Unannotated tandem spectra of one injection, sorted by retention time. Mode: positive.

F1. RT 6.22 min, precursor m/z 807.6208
Big peaks (above 40% of base peak) | 184.074
Mid-size peaks (10-40%) | 185.077 804.984
Small peaks (below 10%) | 86.099 125.001 184.851 184.964 496.338 497.341 624.502

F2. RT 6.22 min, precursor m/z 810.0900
Big peaks (above 40% of base peak) | 184.074
Mid-size peaks (10-40%) | 185.077 186.079
Small peaks (below 10%) | 125.000 806.986 807.576

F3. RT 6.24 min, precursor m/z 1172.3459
Big peaks (above 40% of base peak) | 780.551 782.568 804.550
Mid-size peaks (10-40%) | 758.571 1172.340
Small peaks (below 10%) | 184.074 745.473 781.550 783.568 805.546

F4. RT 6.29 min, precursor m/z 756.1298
Big peaks (above 40% of base peak) | 184.074
Small peaks (below 10%) | 125.000 185.076 738.569

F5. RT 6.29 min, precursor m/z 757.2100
Big peaks (above 40% of base peak) | 184.074
Mid-size peaks (10-40%) | 185.076
Small peaks (below 10%) | 86.098 125.002 755.136

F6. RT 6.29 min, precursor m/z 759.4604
Big peaks (above 40% of base peak) | 184.073
Mid-size peaks (10-40%) | 125.000 185.075 757.141
Small peaks (below 10%) | 86.098 184.853 184.962 496.339 497.342 576.504

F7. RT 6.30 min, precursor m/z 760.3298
Big peaks (above 40% of base peak) | 184.073 185.076
Mid-size peaks (10-40%) | 186.078 758.139
Small peaks (below 10%) | 86.098 125.000 497.342

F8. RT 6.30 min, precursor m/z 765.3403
Big peaks (above 40% of base peak) | 624.507
Mid-size peaks (10-40%) | 580.539 623.505
Small peaks (below 10%) | 579.539

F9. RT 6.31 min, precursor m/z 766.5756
Big peaks (above 40% of base peak) | 625.512 758.571 766.567
Mid-size peaks (10-40%) | 184.074
Small peaks (below 10%) | 580.541 581.541 623.504 624.507

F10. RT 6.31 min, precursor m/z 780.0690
Big peaks (above 40% of base peak) | 184.073 758.568 759.573 760.574
Mid-size peaks (10-40%) | 597.485 721.478
Small peaks (below 10%) | 185.076 575.503

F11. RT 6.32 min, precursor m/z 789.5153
Big peaks (above 40% of base peak) | 478.334
Mid-size peaks (10-40%) | 184.073 502.323 502.350 526.326 575.508 604.538 688.276 731.610 758.558

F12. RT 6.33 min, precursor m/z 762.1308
Big peaks (above 40% of base peak) | 184.073 185.076
Mid-size peaks (10-40%) | 186.078
Small peaks (below 10%) | 86.097 125.000 187.080 759.140

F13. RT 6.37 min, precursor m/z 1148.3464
Big peaks (above 40% of base peak) | 758.568 780.545
Mid-size peaks (10-40%) | 1148.344
Small peaks (below 10%) | 184.072 597.484 721.477 759.570 781.550

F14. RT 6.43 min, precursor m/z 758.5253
Big peaks (above 40% of base peak) | 184.074
Mid-size peaks (10-40%) | 756.140
Small peaks (below 10%) | 86.098 125.001 184.851 184.964 185.069 185.170 496.340 575.503

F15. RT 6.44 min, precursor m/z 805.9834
Big peaks (above 40% of base peak) | 184.074 784.581 785.587
Mid-size peaks (10-40%) | 623.502 747.491 747.569 786.592
Small peaks (below 10%) | 185.078 601.519 622.487

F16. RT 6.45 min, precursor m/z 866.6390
Big peaks (above 40% of base peak) | 808.584
Mid-size peaks (10-40%) | 184.074 866.635

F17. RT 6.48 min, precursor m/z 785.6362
Big peaks (above 40% of base peak) | 184.074
Mid-size peaks (10-40%) | 125.001 185.076 783.073
Small peaks (below 10%) | 86.099 184.852 184.964 496.340 497.343 602.522

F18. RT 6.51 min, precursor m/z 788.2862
Big peaks (above 40% of base peak) | 184.074 185.076
Mid-size peaks (10-40%) | 186.078 773.586 774.587 784.585 785.591 786.592
Small peaks (below 10%) | 187.079 772.580

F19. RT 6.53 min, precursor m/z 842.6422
Big peaks (above 40% of base peak) | 784.581
Mid-size peaks (10-40%) | 184.074 842.635

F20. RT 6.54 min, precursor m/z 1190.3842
Big peaks (above 40% of base peak) | 784.585 785.585 786.590 810.594
Mid-size peaks (10-40%) | 184.075 766.574 787.607 808.583 809.583 811.601

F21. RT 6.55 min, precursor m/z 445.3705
Big peaks (above 40% of base peak) | 445.370
Mid-size peaks (10-40%) | 385.282 403.356 417.381 427.357
Small peaks (below 10%) | 137.060 151.079 376.273 385.344 385.790

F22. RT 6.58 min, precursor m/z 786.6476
Big peaks (above 40% of base peak) | 184.074 185.077
Mid-size peaks (10-40%) | 186.079 784.066
Small peaks (below 10%) | 86.098 125.001 784.585

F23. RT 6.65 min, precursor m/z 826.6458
Big peaks (above 40% of base peak) | 768.590
Mid-size peaks (10-40%) | 184.074 826.637

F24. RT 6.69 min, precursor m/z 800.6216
Big peaks (above 40% of base peak) | 184.074 742.572
Mid-size peaks (10-40%) | 185.077
Small peaks (below 10%) | 186.076 741.483 760.572 772.585 790.582

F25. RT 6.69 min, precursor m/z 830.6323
Big peaks (above 40% of base peak) | 772.580
Mid-size peaks (10-40%) | 184.073
Small peaks (below 10%) | 743.570 760.586 771.464 771.502

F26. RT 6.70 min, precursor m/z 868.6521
Big peaks (above 40% of base peak) | 810.602
Mid-size peaks (10-40%) | 184.074 868.651

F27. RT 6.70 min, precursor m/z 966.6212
Big peaks (above 40% of base peak) | 772.585
Mid-size peaks (10-40%) | 184.075 966.625
Small peaks (below 10%) | 770.104 771.600 772.639

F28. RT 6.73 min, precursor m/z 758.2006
Big peaks (above 40% of base peak) | 184.074
Small peaks (below 10%) | 125.000 185.076 740.613 756.162

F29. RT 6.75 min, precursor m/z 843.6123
Big peaks (above 40% of base peak) | 184.073 785.586 834.599 835.609 843.602
Small peaks (below 10%) | 744.587 783.565 784.570 784.591 836.587

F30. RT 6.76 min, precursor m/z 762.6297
Big peaks (above 40% of base peak) | 184.074 185.076
Mid-size peaks (10-40%) | 186.078 760.148
Small peaks (below 10%) | 86.098 125.000 497.340 498.345

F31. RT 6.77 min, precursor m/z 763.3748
Big peaks (above 40% of base peak) | 184.074 185.077
Mid-size peaks (10-40%) | 186.078
Small peaks (below 10%) | 125.001 187.081 761.151

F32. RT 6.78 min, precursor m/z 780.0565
Big peaks (above 40% of base peak) | 184.074 780.061
Mid-size peaks (10-40%) | 478.331 504.346 760.584
Small peaks (below 10%) | 505.351 577.518 578.522 639.538 651.940

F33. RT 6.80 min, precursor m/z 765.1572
Big peaks (above 40% of base peak) | 184.074 580.537
Mid-size peaks (10-40%) | 185.077 186.078 579.538
Small peaks (below 10%) | 187.081 623.523 624.497 760.578 761.604

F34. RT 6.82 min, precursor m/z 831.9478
Big peaks (above 40% of base peak) | 184.074 810.601 811.606
Mid-size peaks (10-40%) | 185.077 773.577 773.611 812.611
Small peaks (below 10%) | 649.519 773.506 786.598

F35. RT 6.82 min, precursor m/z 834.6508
Big peaks (above 40% of base peak) | 184.074
Mid-size peaks (10-40%) | 125.001 831.927
Small peaks (below 10%) | 86.099 184.851 184.964 185.070 185.170 524.372 550.327

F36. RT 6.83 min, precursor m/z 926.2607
Big peaks (above 40% of base peak) | 926.270
Mid-size peaks (10-40%) | 355.069 371.104 891.234
Small peaks (below 10%) | 356.072 357.068 372.105 373.101 429.090 431.092

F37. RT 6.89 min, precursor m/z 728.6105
Big peaks (above 40% of base peak) | 548.542 587.541 710.593
Mid-size peaks (10-40%) | 236.234 264.271 337.274 338.273 339.278 390.274 530.523

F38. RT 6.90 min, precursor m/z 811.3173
Big peaks (above 40% of base peak) | 184.074
Mid-size peaks (10-40%) | 185.076 809.004
Small peaks (below 10%) | 86.098 125.000 184.964 524.370 525.376

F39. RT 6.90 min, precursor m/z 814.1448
Big peaks (above 40% of base peak) | 184.074
Mid-size peaks (10-40%) | 185.076 186.077 811.612
Small peaks (below 10%) | 124.999 187.081 812.598

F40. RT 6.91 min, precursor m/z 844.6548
Big peaks (above 40% of base peak) | 786.600
Mid-size peaks (10-40%) | 184.074 844.648

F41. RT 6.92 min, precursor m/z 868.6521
Big peaks (above 40% of base peak) | 810.601
Mid-size peaks (10-40%) | 184.074 868.650

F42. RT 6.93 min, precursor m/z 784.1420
Big peaks (above 40% of base peak) | 184.073
Small peaks (below 10%) | 125.000 185.076

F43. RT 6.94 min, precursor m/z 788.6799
Big peaks (above 40% of base peak) | 184.073 185.076
Mid-size peaks (10-40%) | 186.078 786.081
Small peaks (below 10%) | 86.098 125.000 525.375 526.375

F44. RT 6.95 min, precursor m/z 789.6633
Big peaks (above 40% of base peak) | 184.074 185.077
Mid-size peaks (10-40%) | 186.078 787.072
Small peaks (below 10%) | 125.000 187.081

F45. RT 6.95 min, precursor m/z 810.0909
Big peaks (above 40% of base peak) | 184.074
Small peaks (below 10%) | 125.000 524.372 750.511 786.598 787.604 808.003 808.582

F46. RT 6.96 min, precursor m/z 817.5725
Big peaks (above 40% of base peak) | 817.575
Mid-size peaks (10-40%) | 506.361
Small peaks (below 10%) | 184.074 502.331 526.325 675.434 758.535 759.576 786.596 810.605

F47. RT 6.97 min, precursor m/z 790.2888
Big peaks (above 40% of base peak) | 184.074 185.077 186.078
Small peaks (below 10%) | 125.000 187.082 605.556 786.591 787.608

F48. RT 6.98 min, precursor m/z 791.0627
Big peaks (above 40% of base peak) | 184.074 185.078 186.078
Mid-size peaks (10-40%) | 187.084
Small peaks (below 10%) | 605.557 606.563 649.510 786.614 788.090 788.615

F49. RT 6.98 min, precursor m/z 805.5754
Big peaks (above 40% of base peak) | 805.575
Mid-size peaks (10-40%) | 502.331
Small peaks (below 10%) | 184.074 506.361 603.536 663.441 746.540 765.475 786.601 787.590

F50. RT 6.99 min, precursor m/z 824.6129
Big peaks (above 40% of base peak) | 824.606
Mid-size peaks (10-40%) | 184.074 765.483
Small peaks (below 10%) | 162.956 641.489 764.509 766.574

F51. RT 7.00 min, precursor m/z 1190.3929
Big peaks (above 40% of base peak) | 786.599 808.583 1190.377
Mid-size peaks (10-40%) | 787.605 809.591
Small peaks (below 10%) | 184.074 749.504 760.591 774.601 788.601

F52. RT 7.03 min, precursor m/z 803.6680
Big peaks (above 40% of base peak) | 745.593
Mid-size peaks (10-40%) | 184.074
Small peaks (below 10%) | 185.077 743.570 744.589 786.597 796.600

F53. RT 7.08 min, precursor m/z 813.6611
Big peaks (above 40% of base peak) | 184.074
Mid-size peaks (10-40%) | 185.077 811.013
Small peaks (below 10%) | 86.098 125.001 524.371 525.374

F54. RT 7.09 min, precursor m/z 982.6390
Big peaks (above 40% of base peak) | 788.605 982.636
Mid-size peaks (10-40%) | 787.601
Small peaks (below 10%) | 184.073 746.601 786.600 813.601 813.633

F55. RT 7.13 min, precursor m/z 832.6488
Big peaks (above 40% of base peak) | 774.600
Mid-size peaks (10-40%) | 184.074 649.511 773.506 812.613
Small peaks (below 10%) | 506.360 528.348 529.347 813.621

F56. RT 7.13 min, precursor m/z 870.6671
Big peaks (above 40% of base peak) | 812.614
Mid-size peaks (10-40%) | 184.074 870.666

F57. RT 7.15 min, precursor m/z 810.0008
Big peaks (above 40% of base peak) | 184.074
Mid-size peaks (10-40%) | 616.181
Small peaks (below 10%) | 626.513 750.508 787.601 788.601

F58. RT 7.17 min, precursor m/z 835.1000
Big peaks (above 40% of base peak) | 651.529 775.522 776.531
Mid-size peaks (10-40%) | 184.074 629.554 652.540
Small peaks (below 10%) | 146.982 630.563 832.917 835.095

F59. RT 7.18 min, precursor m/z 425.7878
Big peaks (above 40% of base peak) | 345.210
Mid-size peaks (10-40%) | 323.229 425.786
Small peaks (below 10%) | 86.096 125.000 344.102 346.210

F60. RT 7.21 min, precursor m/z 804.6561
Big peaks (above 40% of base peak) | 746.606
Mid-size peaks (10-40%) | 184.073 804.652
Small peaks (below 10%) | 195.036 253.089

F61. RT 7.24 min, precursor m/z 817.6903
Big peaks (above 40% of base peak) | 759.636
Mid-size peaks (10-40%) | 184.074
Small peaks (below 10%) | 758.524 759.554

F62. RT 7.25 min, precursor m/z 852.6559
Big peaks (above 40% of base peak) | 794.606
Mid-size peaks (10-40%) | 184.073 852.652

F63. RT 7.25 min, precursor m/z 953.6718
Big peaks (above 40% of base peak) | 759.635
Mid-size peaks (10-40%) | 184.073 953.669

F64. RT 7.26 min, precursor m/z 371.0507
Big peaks (above 40% of base peak) | 116.967 195.037 329.006
Mid-size peaks (10-40%) | 159.017 268.255 268.951 295.006 355.065
Small peaks (below 10%) | 59.065 134.979

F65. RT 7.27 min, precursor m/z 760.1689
Big peaks (above 40% of base peak) | 184.074
Small peaks (below 10%) | 125.001 185.077 742.628

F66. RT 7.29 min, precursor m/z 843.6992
Big peaks (above 40% of base peak) | 785.654
Mid-size peaks (10-40%) | 184.074 843.703
Small peaks (below 10%) | 785.578

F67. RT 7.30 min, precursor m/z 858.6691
Big peaks (above 40% of base peak) | 800.617
Mid-size peaks (10-40%) | 184.074
Small peaks (below 10%) | 799.525

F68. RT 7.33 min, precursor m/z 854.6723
Big peaks (above 40% of base peak) | 796.624
Mid-size peaks (10-40%) | 184.074 854.672

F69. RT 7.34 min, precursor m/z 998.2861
Big peaks (above 40% of base peak) | 998.291
Mid-size peaks (10-40%) | 355.069 371.108 429.089 445.118 503.105 963.247
Small peaks (below 10%) | 281.052 341.011 762.606

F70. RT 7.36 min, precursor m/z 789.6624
Big peaks (above 40% of base peak) | 184.074
Mid-size peaks (10-40%) | 185.077 787.089
Small peaks (below 10%) | 86.098 125.001 184.964 524.370 525.376 606.554

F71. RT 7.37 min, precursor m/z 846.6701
Big peaks (above 40% of base peak) | 788.613
Mid-size peaks (10-40%) | 184.074

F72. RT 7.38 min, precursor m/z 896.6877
Big peaks (above 40% of base peak) | 838.628
Mid-size peaks (10-40%) | 184.074

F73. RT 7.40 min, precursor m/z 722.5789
Big peaks (above 40% of base peak) | 581.542
Mid-size peaks (10-40%) | 580.538
Small peaks (below 10%) | 579.533

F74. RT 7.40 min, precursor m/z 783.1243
Big peaks (above 40% of base peak) | 184.072
Mid-size peaks (10-40%) | 724.559
Small peaks (below 10%) | 125.000 185.076 264.266 600.569 723.560 724.485 758.591 781.094

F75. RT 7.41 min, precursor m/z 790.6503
Big peaks (above 40% of base peak) | 184.074
Mid-size peaks (10-40%) | 185.077 186.078
Small peaks (below 10%) | 125.000 788.080

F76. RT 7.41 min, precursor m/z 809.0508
Big peaks (above 40% of base peak) | 184.073 625.574 749.565
Mid-size peaks (10-40%) | 185.075 615.187 624.560 625.534 748.558 788.619 790.605

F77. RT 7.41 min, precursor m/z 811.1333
Big peaks (above 40% of base peak) | 184.074
Small peaks (below 10%) | 125.000 627.532 751.531 788.614 793.655 809.060

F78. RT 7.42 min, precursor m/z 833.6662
Big peaks (above 40% of base peak) | 650.584 774.577
Small peaks (below 10%) | 184.074 775.605 831.001

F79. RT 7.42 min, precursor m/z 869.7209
Big peaks (above 40% of base peak) | 811.666
Mid-size peaks (10-40%) | 184.073 869.715
Small peaks (below 10%) | 811.577

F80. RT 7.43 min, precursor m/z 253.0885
Big peaks (above 40% of base peak) | 59.063 116.969 195.037
Mid-size peaks (10-40%) | 253.092
Small peaks (below 10%) | 88.938 114.953 134.980 152.992

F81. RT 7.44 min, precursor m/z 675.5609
Big peaks (above 40% of base peak) | 675.558
Mid-size peaks (10-40%) | 59.063 616.171
Small peaks (below 10%) | 184.073 558.168 615.192 617.151 617.196 617.222 639.435

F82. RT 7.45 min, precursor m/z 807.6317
Big peaks (above 40% of base peak) | 807.630
Mid-size peaks (10-40%) | 624.567 748.559
Small peaks (below 10%) | 184.073 185.076 666.584 805.044

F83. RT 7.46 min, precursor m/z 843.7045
Big peaks (above 40% of base peak) | 785.650
Mid-size peaks (10-40%) | 184.073
Small peaks (below 10%) | 785.573

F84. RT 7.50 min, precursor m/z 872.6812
Big peaks (above 40% of base peak) | 814.631
Mid-size peaks (10-40%) | 184.074

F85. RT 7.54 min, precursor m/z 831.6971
Big peaks (above 40% of base peak) | 773.652 831.693
Mid-size peaks (10-40%) | 184.074

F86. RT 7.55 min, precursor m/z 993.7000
Big peaks (above 40% of base peak) | 799.662
Mid-size peaks (10-40%) | 184.073 993.689
Small peaks (below 10%) | 798.640

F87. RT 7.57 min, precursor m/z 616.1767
Big peaks (above 40% of base peak) | 616.176
Mid-size peaks (10-40%) | 557.161
Small peaks (below 10%) | 498.142 555.989 599.407 614.202

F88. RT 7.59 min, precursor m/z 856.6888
Big peaks (above 40% of base peak) | 798.638
Mid-size peaks (10-40%) | 184.073
Small peaks (below 10%) | 796.636

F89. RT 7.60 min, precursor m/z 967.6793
Big peaks (above 40% of base peak) | 773.652
Mid-size peaks (10-40%) | 184.073 967.681

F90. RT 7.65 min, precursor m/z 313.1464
Big peaks (above 40% of base peak) | 91.055 149.025 205.085
Mid-size peaks (10-40%) | 313.144
Small peaks (below 10%) | 57.074 95.065 109.098 239.066 296.250

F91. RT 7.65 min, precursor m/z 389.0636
Big peaks (above 40% of base peak) | 195.036
Mid-size peaks (10-40%) | 116.969 371.054
Small peaks (below 10%) | 134.979 389.064

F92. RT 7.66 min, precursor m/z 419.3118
Big peaks (above 40% of base peak) | 419.312
Mid-size peaks (10-40%) | 149.023 162.946 314.985 410.307
Small peaks (below 10%) | 118.920 180.951 240.039 262.247 262.260

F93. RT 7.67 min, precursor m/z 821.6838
Big peaks (above 40% of base peak) | 638.583 762.577
Small peaks (below 10%) | 184.074 761.420 763.607 819.011

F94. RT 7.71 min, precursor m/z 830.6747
Big peaks (above 40% of base peak) | 772.616 830.670
Mid-size peaks (10-40%) | 184.073
Small peaks (below 10%) | 385.276 446.345 668.643 770.615 813.676 813.711

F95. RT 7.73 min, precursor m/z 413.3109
Big peaks (above 40% of base peak) | 293.005 413.316
Mid-size peaks (10-40%) | 162.949 222.026 232.984 250.993 264.271 404.313
Small peaks (below 10%) | 184.072 311.014

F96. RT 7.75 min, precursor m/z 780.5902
Big peaks (above 40% of base peak) | 389.303 780.584
Mid-size peaks (10-40%) | 392.292 639.573
Small peaks (below 10%) | 184.075 307.301 466.332 512.318 597.486 721.481

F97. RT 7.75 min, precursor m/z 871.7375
Big peaks (above 40% of base peak) | 813.681
Mid-size peaks (10-40%) | 184.074 871.735

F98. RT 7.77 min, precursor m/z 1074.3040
Big peaks (above 40% of base peak) | 1074.302
Mid-size peaks (10-40%) | 355.064 371.098 1039.261
Small peaks (below 10%) | 281.046 341.018 356.065 429.093 445.129 1039.302

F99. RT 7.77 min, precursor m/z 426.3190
Big peaks (above 40% of base peak) | 426.319
Mid-size peaks (10-40%) | 162.948 264.268 417.317
Small peaks (below 10%) | 184.074 222.018 240.035 285.200 285.687 396.779

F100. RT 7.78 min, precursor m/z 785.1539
Big peaks (above 40% of base peak) | 184.074
Small peaks (below 10%) | 185.076 186.057 643.576 723.585 726.512 750.577

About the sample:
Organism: Homo sapiens
Sample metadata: treatment: electroconvulsive therapy; time: about 3 weeks, before tenth ECT; clinical group: treatment-resistant depression; method: QTOF positive mode; material: blood plasma
Title: Metabolomics Workbench ST000775 - GNPS - Michigan Biomarkers for Refractory Depression (Bluebird) metabolomics pilot study
